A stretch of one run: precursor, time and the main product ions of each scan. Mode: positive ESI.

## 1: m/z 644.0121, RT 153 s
productMz <- c(148.048, 213.123, 234.098, 430.019, 435.929, 472.098, 488.714, 622.030, 641.013, 644.014)
rel_int <- c(112, 112, 119, 122, 125, 106, 125, 187, 134, 999)

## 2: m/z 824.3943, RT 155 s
productMz <- c(168.068, 169.072, 186.078, 204.089, 366.138, 367.134, 512.202, 545.284, 589.325, 751.390)
rel_int <- c(502, 131, 137, 452, 999, 171, 271, 139, 158, 152)

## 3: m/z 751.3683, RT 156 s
productMz <- c(126.051, 138.056, 144.069, 168.063, 171.115, 186.077, 204.085, 366.139, 545.296, 670.848)
rel_int <- c(229, 611, 278, 413, 253, 361, 552, 999, 375, 180)

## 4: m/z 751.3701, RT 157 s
productMz <- c(126.055, 138.055, 168.065, 181.098, 186.078, 204.087, 366.140, 367.146, 545.289, 751.370)
rel_int <- c(158, 564, 351, 184, 210, 553, 999, 227, 213, 151)

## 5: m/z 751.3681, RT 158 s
productMz <- c(138.055, 144.067, 168.064, 171.115, 186.075, 204.087, 366.138, 367.138, 545.289, 751.371)
rel_int <- c(528, 90, 209, 79, 286, 263, 999, 141, 199, 87)

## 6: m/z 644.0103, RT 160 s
productMz <- c(121.093, 227.025, 557.830, 561.030, 570.748, 575.816, 598.732, 599.506, 635.779, 644.004)
rel_int <- c(72, 72, 147, 77, 93, 72, 70, 70, 79, 999)

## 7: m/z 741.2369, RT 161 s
productMz <- c(129.054, 204.074, 287.055, 288.063, 330.065, 411.350, 414.676, 449.112, 594.274, 597.375)
rel_int <- c(175, 118, 999, 163, 106, 106, 145, 142, 145, 109)

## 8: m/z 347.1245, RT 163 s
productMz <- c(185.078, 243.013, 262.032, 275.964, 303.049, 304.055, 313.722, 325.063, 334.062, 347.125)
rel_int <- c(117, 111, 117, 111, 342, 200, 122, 250, 999, 242)

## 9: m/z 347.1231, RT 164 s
productMz <- c(161.010, 185.120, 261.040, 270.034, 303.047, 304.049, 334.064, 335.067, 342.004, 347.125)
rel_int <- c(106, 102, 135, 97, 236, 126, 999, 153, 99, 242)

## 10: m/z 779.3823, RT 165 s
productMz <- c(138.056, 142.123, 168.067, 204.087, 366.140, 367.143, 545.298, 617.816, 622.032, 699.346)
rel_int <- c(447, 114, 195, 285, 999, 118, 204, 144, 158, 111)

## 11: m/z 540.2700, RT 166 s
productMz <- c(140.069, 147.045, 174.107, 275.173, 301.131, 395.255, 397.938, 419.198, 428.210, 540.270)
rel_int <- c(196, 137, 116, 125, 131, 104, 137, 116, 113, 999)

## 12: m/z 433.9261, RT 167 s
productMz <- c(98.059, 119.049, 147.044, 156.073, 204.101, 275.172, 292.202, 356.960, 363.847, 396.903)
rel_int <- c(106, 135, 999, 82, 547, 106, 317, 94, 86, 70)

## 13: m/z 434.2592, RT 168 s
productMz <- c(119.050, 147.044, 183.149, 203.120, 204.104, 211.148, 221.131, 275.179, 292.206, 432.691)
rel_int <- c(362, 999, 99, 104, 611, 101, 162, 335, 500, 101)

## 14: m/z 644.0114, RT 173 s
productMz <- c(294.113, 361.760, 444.071, 448.536, 503.523, 562.990, 571.948, 641.003, 641.725, 644.012)
rel_int <- c(88, 100, 100, 112, 91, 134, 112, 152, 112, 999)

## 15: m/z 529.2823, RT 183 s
productMz <- c(147.044, 195.094, 204.102, 218.119, 263.138, 275.176, 421.209, 466.952, 478.254, 529.281)
rel_int <- c(420, 117, 999, 227, 134, 162, 265, 117, 117, 789)

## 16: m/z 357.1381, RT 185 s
productMz <- c(105.034, 106.038, 116.070, 121.029, 140.068, 174.091, 191.121, 235.113, 340.144, 357.142)
rel_int <- c(244, 136, 511, 257, 143, 999, 136, 136, 155, 511)

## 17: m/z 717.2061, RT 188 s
productMz <- c(85.027, 145.047, 147.065, 315.053, 316.057, 409.094, 410.099, 411.099, 571.148, 649.596)
rel_int <- c(98, 64, 64, 181, 71, 999, 146, 60, 89, 56)

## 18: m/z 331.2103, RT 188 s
productMz <- c(86.093, 119.047, 205.066, 227.024, 232.925, 269.092, 271.974, 283.126, 329.200, 331.209)
rel_int <- c(64, 79, 64, 97, 69, 72, 84, 72, 193, 999)

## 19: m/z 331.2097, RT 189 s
productMz <- c(149.058, 149.084, 167.020, 198.077, 241.079, 255.133, 278.948, 324.951, 329.192, 331.210)
rel_int <- c(167, 48, 58, 52, 39, 55, 45, 39, 193, 999)

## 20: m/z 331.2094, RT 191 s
productMz <- c(149.058, 172.095, 199.136, 219.046, 223.140, 270.947, 301.107, 310.973, 329.194, 331.209)
rel_int <- c(184, 99, 110, 104, 102, 104, 99, 110, 239, 999)

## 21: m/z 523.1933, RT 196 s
productMz <- c(198.086, 225.099, 241.098, 242.097, 255.115, 283.105, 301.119, 302.121, 303.122, 347.150)
rel_int <- c(106, 112, 325, 154, 275, 543, 999, 188, 103, 120)

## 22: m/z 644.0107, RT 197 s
productMz <- c(149.101, 279.974, 541.069, 542.790, 548.960, 565.813, 568.467, 573.424, 602.026, 644.011)
rel_int <- c(96, 102, 99, 93, 93, 93, 122, 108, 93, 999)

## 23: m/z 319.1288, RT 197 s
productMz <- c(188.072, 214.087, 227.115, 228.103, 256.096, 284.094, 285.099, 299.143, 302.103, 319.133)
rel_int <- c(319, 227, 139, 222, 772, 231, 132, 151, 999, 531)

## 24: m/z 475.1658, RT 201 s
productMz <- c(210.091, 211.123, 215.021, 225.106, 239.119, 271.143, 285.119, 299.140, 300.138, 470.155)
rel_int <- c(57, 58, 58, 76, 61, 149, 88, 999, 98, 57)

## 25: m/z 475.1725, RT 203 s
productMz <- c(211.120, 212.129, 271.145, 299.083, 299.139, 300.142, 370.222, 418.226, 458.194, 475.173)
rel_int <- c(68, 77, 214, 60, 999, 257, 70, 54, 56, 592)

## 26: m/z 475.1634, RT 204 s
productMz <- c(132.043, 164.043, 198.113, 225.108, 271.149, 298.673, 299.139, 300.146, 374.921, 475.168)
rel_int <- c(129, 139, 119, 139, 166, 136, 999, 282, 136, 228)

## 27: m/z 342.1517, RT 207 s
productMz <- c(105.032, 174.091, 175.093, 191.115, 201.104, 219.110, 220.096, 286.026, 323.139, 324.138)
rel_int <- c(436, 999, 81, 83, 159, 61, 68, 36, 185, 60)

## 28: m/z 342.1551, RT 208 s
productMz <- c(105.033, 106.038, 163.073, 174.090, 191.121, 225.152, 262.132, 310.001, 323.130, 342.152)
rel_int <- c(893, 171, 123, 999, 143, 97, 94, 117, 91, 154)

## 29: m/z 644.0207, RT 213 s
productMz <- c(290.139, 332.373, 449.972, 455.050, 482.541, 492.974, 524.062, 541.175, 551.073, 610.059)
rel_int <- c(867, 867, 815, 920, 867, 841, 999, 867, 920, 841)

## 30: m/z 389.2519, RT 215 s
productMz <- c(124.014, 129.058, 176.011, 235.858, 245.935, 291.158, 345.923, 347.198, 387.234, 389.250)
rel_int <- c(114, 94, 101, 108, 91, 98, 94, 104, 427, 999)

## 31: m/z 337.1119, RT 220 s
productMz <- c(141.019, 157.012, 204.143, 208.090, 244.874, 302.906, 303.896, 307.323, 327.972, 331.236)
rel_int <- c(905, 936, 875, 905, 999, 843, 875, 936, 843, 999)

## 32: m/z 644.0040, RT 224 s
productMz <- c(104.056, 203.060, 301.132, 407.023, 427.075, 449.708, 496.972, 608.906, 641.078, 644.010)
rel_int <- c(97, 107, 120, 101, 97, 114, 110, 104, 101, 999)

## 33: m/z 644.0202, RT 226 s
productMz <- c(185.974, 323.159, 325.110, 328.147, 331.184, 454.735, 506.884, 569.290, 583.127, 644.011)
rel_int <- c(85, 82, 80, 100, 90, 85, 80, 87, 90, 999)

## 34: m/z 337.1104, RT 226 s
productMz <- c(125.095, 193.959, 231.064, 250.154, 264.120, 266.876, 298.028, 302.092, 305.101, 331.213)
rel_int <- c(723, 723, 553, 659, 616, 999, 723, 553, 638, 850)

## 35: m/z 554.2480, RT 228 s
productMz <- c(386.451, 426.126, 459.943, 468.193, 500.215, 515.098, 515.736, 536.226, 537.339, 554.250)
rel_int <- c(99, 79, 79, 110, 103, 79, 89, 128, 79, 999)

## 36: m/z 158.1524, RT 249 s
productMz <- c(83.078, 97.969, 102.093, 106.988, 115.956, 125.000, 133.978, 141.988, 153.971, 158.155)
rel_int <- c(72, 94, 94, 127, 96, 129, 77, 80, 83, 999)

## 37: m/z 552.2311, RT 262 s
productMz <- c(396.238, 413.233, 431.247, 432.247, 493.193, 495.192, 511.211, 512.208, 529.215, 530.220)
rel_int <- c(109, 534, 222, 138, 264, 115, 330, 115, 999, 369)

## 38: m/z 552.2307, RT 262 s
productMz <- c(395.224, 413.237, 431.249, 493.195, 494.201, 511.200, 512.209, 529.214, 530.214, 531.211)
rel_int <- c(257, 456, 136, 225, 127, 437, 168, 999, 227, 212)

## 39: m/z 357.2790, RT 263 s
productMz <- c(109.106, 147.119, 149.135, 161.136, 175.146, 215.180, 247.172, 257.228, 275.198, 357.279)
rel_int <- c(69, 100, 68, 121, 101, 121, 107, 58, 88, 999)

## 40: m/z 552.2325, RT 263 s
productMz <- c(395.229, 413.234, 414.241, 431.250, 432.258, 493.196, 511.203, 529.218, 530.222, 531.218)
rel_int <- c(143, 562, 131, 102, 101, 228, 293, 999, 320, 140)

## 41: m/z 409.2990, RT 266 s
productMz <- c(81.068, 147.119, 161.130, 179.144, 254.206, 337.249, 355.266, 356.263, 373.273, 374.275)
rel_int <- c(96, 115, 102, 100, 100, 134, 692, 111, 999, 117)

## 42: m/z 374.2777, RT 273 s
productMz <- c(145.102, 159.116, 213.164, 239.178, 245.154, 254.204, 337.253, 355.264, 356.267, 374.278)
rel_int <- c(70, 58, 59, 77, 75, 55, 57, 999, 349, 93)

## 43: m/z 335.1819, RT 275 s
productMz <- c(122.107, 123.117, 147.116, 150.986, 172.091, 274.001, 288.068, 315.664, 315.935, 333.183)
rel_int <- c(845, 769, 717, 896, 922, 666, 845, 820, 999, 692)

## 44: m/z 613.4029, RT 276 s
productMz <- c(127.111, 215.176, 273.224, 365.325, 366.329, 383.330, 384.337, 401.345, 402.355, 559.366)
rel_int <- c(155, 274, 121, 204, 112, 999, 282, 516, 134, 142)

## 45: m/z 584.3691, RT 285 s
productMz <- c(199.024, 210.113, 269.124, 283.131, 297.092, 297.125, 298.129, 299.137, 314.127, 463.215)
rel_int <- c(207, 116, 94, 94, 170, 999, 131, 195, 116, 96)

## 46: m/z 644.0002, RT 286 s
productMz <- c(241.203, 408.067, 494.053, 547.001, 549.358, 596.882, 600.026, 605.029, 629.316, 637.054)
rel_int <- c(860, 814, 999, 860, 790, 953, 790, 860, 976, 814)

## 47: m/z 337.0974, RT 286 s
productMz <- c(134.014, 137.058, 145.946, 220.931, 227.086, 309.981, 313.206, 314.036, 331.225, 335.186)
rel_int <- c(633, 804, 609, 633, 877, 950, 804, 633, 779, 999)

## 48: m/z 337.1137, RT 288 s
productMz <- c(81.065, 105.071, 207.059, 251.941, 278.949, 294.748, 296.953, 321.222, 331.224, 335.191)
rel_int <- c(258, 290, 301, 312, 312, 322, 301, 322, 999, 354)

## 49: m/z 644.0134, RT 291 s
productMz <- c(207.015, 215.086, 313.127, 316.306, 327.000, 400.885, 507.413, 508.934, 617.731, 644.008)
rel_int <- c(140, 109, 164, 123, 116, 123, 123, 123, 170, 999)

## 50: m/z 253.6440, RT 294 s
productMz <- c(159.120, 205.117, 206.114, 215.120, 224.125, 233.130, 241.160, 242.101, 245.133, 252.138)
rel_int <- c(88, 64, 161, 412, 999, 557, 80, 72, 66, 68)

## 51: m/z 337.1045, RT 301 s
productMz <- c(178.134, 211.098, 263.073, 265.984, 278.990, 299.745, 299.875, 326.900, 335.219, 337.104)
rel_int <- c(85, 83, 105, 85, 94, 96, 88, 110, 118, 999)

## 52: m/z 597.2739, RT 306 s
productMz <- c(161.134, 205.136, 208.061, 297.123, 311.139, 341.300, 414.338, 547.983, 578.745, 597.273)
rel_int <- c(137, 91, 212, 248, 137, 109, 112, 107, 91, 999)

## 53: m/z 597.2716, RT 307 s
productMz <- c(162.053, 208.046, 209.106, 226.161, 297.120, 298.128, 341.299, 355.264, 539.914, 597.272)
rel_int <- c(96, 128, 181, 93, 199, 141, 191, 96, 96, 999)

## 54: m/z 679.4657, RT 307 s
productMz <- c(271.208, 283.048, 351.854, 418.841, 432.849, 464.269, 552.928, 607.027, 623.097, 679.463)
rel_int <- c(94, 100, 100, 112, 91, 100, 106, 100, 103, 999)

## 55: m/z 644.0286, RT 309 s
productMz <- c(144.067, 286.926, 377.694, 441.775, 464.177, 523.773, 582.994, 604.022, 626.399, 641.285)
rel_int <- c(749, 916, 888, 749, 832, 749, 888, 722, 916, 999)

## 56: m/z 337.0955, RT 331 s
productMz <- c(84.959, 144.995, 211.182, 235.067, 247.188, 291.113, 300.905, 312.117, 315.139, 335.215)
rel_int <- c(571, 530, 510, 999, 571, 571, 754, 550, 510, 571)

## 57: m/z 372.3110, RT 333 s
productMz <- c(85.025, 164.149, 169.012, 211.205, 298.987, 313.228, 331.035, 338.733, 370.194, 370.257)
rel_int <- c(999, 371, 384, 410, 384, 448, 423, 436, 538, 397)

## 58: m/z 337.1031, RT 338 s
productMz <- c(95.056, 140.988, 159.986, 171.992, 211.911, 247.988, 308.289, 315.022, 335.214, 337.107)
rel_int <- c(64, 68, 68, 59, 59, 134, 71, 64, 173, 999)

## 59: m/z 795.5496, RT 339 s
productMz <- c(266.147, 291.135, 325.969, 389.958, 462.055, 587.367, 619.143, 722.982, 751.010, 795.543)
rel_int <- c(89, 78, 106, 81, 72, 100, 89, 103, 111, 999)

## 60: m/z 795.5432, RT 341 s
productMz <- c(125.026, 233.182, 247.035, 300.899, 384.300, 538.516, 581.059, 617.037, 703.960, 795.544)
rel_int <- c(34, 31, 37, 33, 35, 43, 30, 32, 30, 999)

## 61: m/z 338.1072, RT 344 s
productMz <- c(121.027, 177.044, 185.046, 208.109, 228.030, 231.000, 300.298, 320.254, 330.392, 338.111)
rel_int <- c(218, 317, 267, 247, 366, 267, 257, 218, 257, 999)

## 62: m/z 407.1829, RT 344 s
productMz <- c(111.121, 163.988, 183.031, 243.182, 272.069, 335.300, 341.242, 388.177, 396.026, 407.183)
rel_int <- c(73, 93, 69, 69, 73, 79, 79, 69, 67, 999)

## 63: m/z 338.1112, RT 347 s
productMz <- c(80.944, 141.000, 155.007, 176.961, 209.143, 227.935, 301.208, 322.324, 331.212, 338.109)
rel_int <- c(240, 210, 218, 233, 248, 278, 240, 271, 240, 999)

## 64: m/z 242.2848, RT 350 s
productMz <- c(112.120, 131.087, 172.042, 179.012, 190.122, 191.114, 194.046, 218.123, 226.089, 242.287)
rel_int <- c(126, 83, 96, 126, 83, 93, 80, 93, 76, 999)

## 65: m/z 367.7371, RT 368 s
productMz <- c(139.033, 158.039, 184.075, 275.156, 276.161, 277.156, 285.137, 293.163, 296.053, 303.154)
rel_int <- c(128, 150, 339, 999, 185, 731, 141, 242, 154, 238)

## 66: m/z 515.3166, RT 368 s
productMz <- c(104.106, 146.984, 185.078, 240.103, 313.283, 449.218, 459.250, 460.252, 500.733, 515.320)
rel_int <- c(410, 87, 39, 58, 128, 42, 523, 109, 42, 999)

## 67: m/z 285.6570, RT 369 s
productMz <- c(112.991, 115.074, 131.004, 184.075, 190.966, 240.095, 255.039, 263.965, 268.319, 275.148)
rel_int <- c(285, 285, 398, 999, 418, 449, 612, 387, 316, 398)

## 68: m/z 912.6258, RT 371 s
productMz <- c(313.277, 318.078, 465.285, 482.736, 551.044, 565.186, 638.103, 657.359, 896.194, 912.625)
rel_int <- c(211, 171, 161, 166, 191, 161, 161, 161, 156, 999)

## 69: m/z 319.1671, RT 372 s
productMz <- c(152.074, 165.039, 172.043, 178.054, 217.953, 277.154, 279.209, 286.121, 294.148, 319.163)
rel_int <- c(92, 92, 98, 98, 89, 80, 109, 86, 89, 999)

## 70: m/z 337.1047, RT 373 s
productMz <- c(90.979, 154.062, 165.066, 171.004, 204.947, 266.131, 314.873, 331.221, 334.660, 337.108)
rel_int <- c(70, 105, 76, 90, 82, 73, 73, 111, 96, 999)

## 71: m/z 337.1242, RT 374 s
productMz <- c(103.072, 208.947, 260.130, 262.927, 275.900, 296.191, 314.216, 329.961, 335.143, 335.259)
rel_int <- c(619, 595, 999, 571, 547, 785, 690, 761, 690, 881)

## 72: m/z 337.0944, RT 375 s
productMz <- c(101.017, 107.964, 112.918, 142.937, 184.071, 292.020, 307.982, 314.661, 320.294, 335.233)
rel_int <- c(799, 633, 833, 666, 699, 666, 999, 766, 699, 866)

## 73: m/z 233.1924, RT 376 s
productMz <- c(84.963, 150.068, 158.926, 173.098, 192.037, 210.126, 217.076, 217.150, 233.191)
rel_int <- c(63, 81, 63, 72, 93, 90, 72, 165, 999)

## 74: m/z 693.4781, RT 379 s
productMz <- c(222.964, 290.107, 293.213, 339.182, 339.225, 375.240, 418.300, 552.534, 614.101, 693.487)
rel_int <- c(54, 62, 58, 78, 71, 56, 50, 54, 67, 999)

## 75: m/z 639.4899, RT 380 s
productMz <- c(194.053, 321.209, 322.217, 339.220, 340.225, 357.230, 358.236, 375.241, 376.240, 639.484)
rel_int <- c(95, 223, 104, 999, 307, 933, 195, 442, 93, 720)

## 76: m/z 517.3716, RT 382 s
productMz <- c(104.104, 184.074, 339.294, 390.479, 419.117, 459.250, 467.840, 495.233, 511.280, 517.373)
rel_int <- c(106, 131, 53, 41, 54, 115, 43, 43, 44, 999)

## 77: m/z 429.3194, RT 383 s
productMz <- c(85.028, 109.104, 238.933, 259.008, 331.764, 363.820, 398.280, 419.783, 427.373, 429.317)
rel_int <- c(105, 57, 69, 98, 62, 83, 67, 86, 79, 999)

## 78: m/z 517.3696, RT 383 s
productMz <- c(100.074, 104.107, 184.076, 280.055, 456.909, 456.956, 459.251, 472.841, 485.491, 517.374)
rel_int <- c(117, 82, 213, 98, 61, 63, 197, 70, 61, 999)

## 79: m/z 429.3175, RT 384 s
productMz <- c(153.004, 215.140, 222.138, 243.097, 400.912, 407.056, 426.364, 427.267, 427.358, 429.322)
rel_int <- c(64, 43, 45, 43, 51, 75, 60, 73, 161, 999)

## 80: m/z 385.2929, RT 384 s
productMz <- c(98.066, 101.070, 139.978, 154.941, 171.856, 215.090, 321.315, 348.329, 375.242, 385.289)
rel_int <- c(57, 91, 60, 65, 76, 63, 83, 89, 83, 999)

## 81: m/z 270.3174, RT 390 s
productMz <- c(83.049, 85.100, 95.080, 107.075, 166.995, 187.132, 189.008, 205.016, 268.297, 270.319)
rel_int <- c(46, 86, 42, 40, 44, 46, 38, 46, 52, 999)

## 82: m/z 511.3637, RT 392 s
productMz <- c(104.112, 121.040, 123.117, 184.074, 185.021, 327.291, 337.275, 340.009, 369.373, 511.366)
rel_int <- c(87, 56, 55, 999, 55, 103, 70, 55, 77, 297)

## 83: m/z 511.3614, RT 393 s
productMz <- c(104.104, 124.997, 184.073, 258.116, 310.080, 337.277, 341.307, 383.065, 447.210, 511.354)
rel_int <- c(115, 92, 999, 92, 48, 105, 42, 54, 57, 146)

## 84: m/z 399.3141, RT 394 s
productMz <- c(85.024, 113.135, 251.975, 262.921, 279.021, 324.068, 377.005, 380.260, 396.847, 399.311)
rel_int <- c(94, 97, 82, 88, 91, 97, 185, 85, 82, 999)

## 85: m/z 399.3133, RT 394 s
productMz <- c(99.986, 109.105, 167.065, 168.977, 180.066, 262.965, 336.659, 378.028, 379.314, 399.310)
rel_int <- c(95, 99, 109, 130, 95, 95, 112, 123, 133, 999)

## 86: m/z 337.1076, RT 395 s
productMz <- c(121.026, 187.000, 266.131, 278.208, 283.938, 291.056, 291.151, 313.209, 325.717, 337.105)
rel_int <- c(67, 46, 107, 58, 54, 70, 64, 48, 73, 999)

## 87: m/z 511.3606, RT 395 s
productMz <- c(89.054, 104.106, 124.998, 184.046, 184.073, 185.080, 341.302, 485.181, 492.336, 511.359)
rel_int <- c(58, 224, 120, 58, 999, 113, 58, 63, 65, 427)

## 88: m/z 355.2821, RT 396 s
productMz <- c(76.997, 90.978, 120.068, 131.089, 219.977, 313.291, 314.065, 331.297, 332.320, 355.282)
rel_int <- c(90, 153, 87, 90, 107, 87, 100, 110, 113, 999)

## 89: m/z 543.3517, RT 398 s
productMz <- c(136.938, 304.903, 323.965, 351.161, 379.751, 404.912, 411.142, 489.510, 514.944, 543.352)
rel_int <- c(79, 71, 59, 79, 86, 76, 118, 61, 101, 999)

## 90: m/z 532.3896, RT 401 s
productMz <- c(104.107, 108.090, 158.936, 216.883, 357.211, 366.701, 405.157, 527.472, 529.343, 532.390)
rel_int <- c(129, 91, 66, 64, 74, 64, 72, 74, 66, 999)

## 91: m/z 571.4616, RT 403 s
productMz <- c(89.062, 146.082, 210.082, 271.323, 313.278, 371.228, 372.232, 487.288, 550.993, 555.285)
rel_int <- c(255, 309, 215, 201, 999, 650, 335, 248, 228, 235)

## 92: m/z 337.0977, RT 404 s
productMz <- c(79.053, 93.065, 111.049, 184.070, 250.049, 268.996, 279.187, 298.136, 324.234, 331.309)
rel_int <- c(783, 891, 540, 999, 594, 702, 567, 783, 729, 567)

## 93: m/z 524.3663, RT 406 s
productMz <- c(100.075, 106.050, 184.073, 339.296, 341.307, 342.310, 460.164, 508.306, 522.358, 524.368)
rel_int <- c(102, 126, 999, 145, 759, 97, 102, 109, 145, 365)

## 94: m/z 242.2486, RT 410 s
productMz <- c(85.106, 176.977, 198.940, 218.130, 219.200, 221.011, 242.251)
rel_int <- c(119, 62, 77, 62, 85, 71, 999)

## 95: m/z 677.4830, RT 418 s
productMz <- c(180.144, 184.071, 227.099, 326.051, 522.304, 538.523, 539.536, 638.253, 675.560, 677.488)
rel_int <- c(72, 265, 80, 76, 72, 176, 68, 63, 135, 999)

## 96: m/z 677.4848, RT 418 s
productMz <- c(125.000, 184.077, 185.077, 221.232, 536.548, 537.495, 538.513, 622.188, 675.524, 677.487)
rel_int <- c(169, 799, 124, 121, 221, 142, 280, 131, 131, 999)

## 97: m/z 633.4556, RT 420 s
productMz <- c(105.069, 135.122, 141.897, 179.064, 183.072, 201.952, 278.949, 569.463, 595.373, 633.457)
rel_int <- c(61, 50, 59, 64, 73, 41, 39, 41, 72, 999)

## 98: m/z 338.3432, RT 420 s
productMz <- c(96.079, 119.089, 133.032, 163.945, 184.077, 264.269, 268.254, 303.310, 306.284, 338.345)
rel_int <- c(549, 533, 533, 500, 549, 533, 416, 849, 483, 999)

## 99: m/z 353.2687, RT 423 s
productMz <- c(117.075, 180.171, 184.075, 185.075, 265.874, 294.138, 315.108, 331.302, 338.345, 353.266)
rel_int <- c(61, 44, 50, 55, 55, 52, 41, 138, 49, 999)

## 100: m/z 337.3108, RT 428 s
productMz <- c(189.039, 209.075, 223.094, 229.081, 277.179, 334.887, 335.220, 337.308)
rel_int <- c(500, 562, 500, 906, 593, 500, 937, 999)

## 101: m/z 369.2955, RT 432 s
productMz <- c(83.087, 90.974, 109.097, 121.098, 123.046, 156.083, 184.071, 248.253, 341.195, 347.151)
rel_int <- c(860, 777, 777, 638, 971, 832, 777, 832, 971, 999)

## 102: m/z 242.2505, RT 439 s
productMz <- c(82.066, 85.027, 184.892, 204.892, 242.253)
rel_int <- c(140, 154, 174, 96, 999)

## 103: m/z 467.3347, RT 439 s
productMz <- c(127.145, 155.015, 205.098, 294.317, 312.326, 313.338, 392.266, 425.785, 448.326, 467.337)
rel_int <- c(220, 228, 244, 999, 740, 236, 260, 283, 236, 275)

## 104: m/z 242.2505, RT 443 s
productMz <- c(82.944, 85.100, 97.065, 107.968, 154.059, 177.070, 242.252)
rel_int <- c(57, 68, 96, 85, 65, 62, 999)

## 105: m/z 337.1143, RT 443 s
productMz <- c(87.086, 95.084, 115.055, 166.109, 176.043, 184.076, 205.084, 264.236, 275.160, 331.198)
rel_int <- c(658, 999, 853, 609, 926, 439, 512, 560, 585, 439)

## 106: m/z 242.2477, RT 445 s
productMz <- c(83.086, 84.076, 85.103, 98.098, 128.065, 166.907, 173.090, 191.018, 220.941, 242.250)
rel_int <- c(53, 99, 58, 63, 68, 58, 99, 48, 58, 999)

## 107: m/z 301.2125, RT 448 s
productMz <- c(82.073, 85.103, 117.090, 239.249, 240.240, 258.256, 259.264, 276.258, 299.142, 301.213)
rel_int <- c(27, 35, 28, 34, 41, 219, 50, 49, 28, 999)

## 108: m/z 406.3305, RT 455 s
productMz <- c(184.077, 321.202, 337.794, 339.220, 346.344, 352.170, 360.330, 361.185, 375.238, 406.328)
rel_int <- c(165, 91, 81, 219, 91, 101, 205, 84, 94, 999)

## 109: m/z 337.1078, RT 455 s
productMz <- c(85.103, 93.068, 94.036, 95.084, 164.147, 198.859, 240.228, 275.282, 321.297, 337.105)
rel_int <- c(54, 50, 36, 32, 35, 38, 35, 55, 34, 999)

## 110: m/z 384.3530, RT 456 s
productMz <- c(95.074, 111.115, 120.066, 205.014, 303.270, 321.327, 338.347, 339.317, 339.346, 361.195)
rel_int <- c(101, 69, 75, 72, 66, 72, 999, 124, 188, 84)

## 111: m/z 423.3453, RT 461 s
productMz <- c(115.073, 131.085, 148.976, 184.071, 195.143, 252.877, 412.277, 421.121, 421.309, 423.345)
rel_int <- c(63, 68, 83, 63, 78, 86, 68, 86, 124, 999)

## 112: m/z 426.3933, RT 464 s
productMz <- c(138.126, 166.124, 184.135, 242.288, 380.380, 385.235, 408.347, 408.390, 409.381, 426.388)
rel_int <- c(250, 189, 310, 194, 129, 126, 211, 999, 192, 725)

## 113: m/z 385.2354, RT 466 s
productMz <- c(90.976, 139.110, 217.109, 244.908, 296.294, 321.314, 327.225, 338.341, 383.274, 385.237)
rel_int <- c(62, 67, 57, 62, 70, 62, 75, 100, 62, 999)

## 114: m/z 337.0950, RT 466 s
productMz <- c(128.052, 151.110, 185.964, 200.946, 276.876, 291.227, 291.265, 333.224)
rel_int <- c(999, 785, 750, 928, 750, 678, 642, 750)

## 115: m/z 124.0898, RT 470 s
productMz <- c(79.054, 83.060, 84.067, 109.010, 116.970, 124.087)
rel_int <- c(35, 31, 54, 35, 26, 999)

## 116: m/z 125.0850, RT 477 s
productMz <- c(84.958, 102.054, 115.963, 116.973, 125.082)
rel_int <- c(90, 122, 122, 428, 999)

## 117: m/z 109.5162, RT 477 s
productMz <- c(78.990, 81.071, 88.007, 97.009, 97.989, 98.008, 100.012, 106.001)
rel_int <- c(470, 823, 353, 999, 705, 588, 627, 686)

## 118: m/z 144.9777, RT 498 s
productMz <- c(117.975, 121.966, 123.962, 131.954)
rel_int <- c(75, 999, 137, 54)

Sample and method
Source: Homo sapiens
Acquired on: impact
Sample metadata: extract: ethanol-water (9:1); clinical group: healthy; material: feces; method: C18 reverse phase, ESI positive, Maxis Impact HD; time: day 12
Data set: Malawi Legume Study
Repository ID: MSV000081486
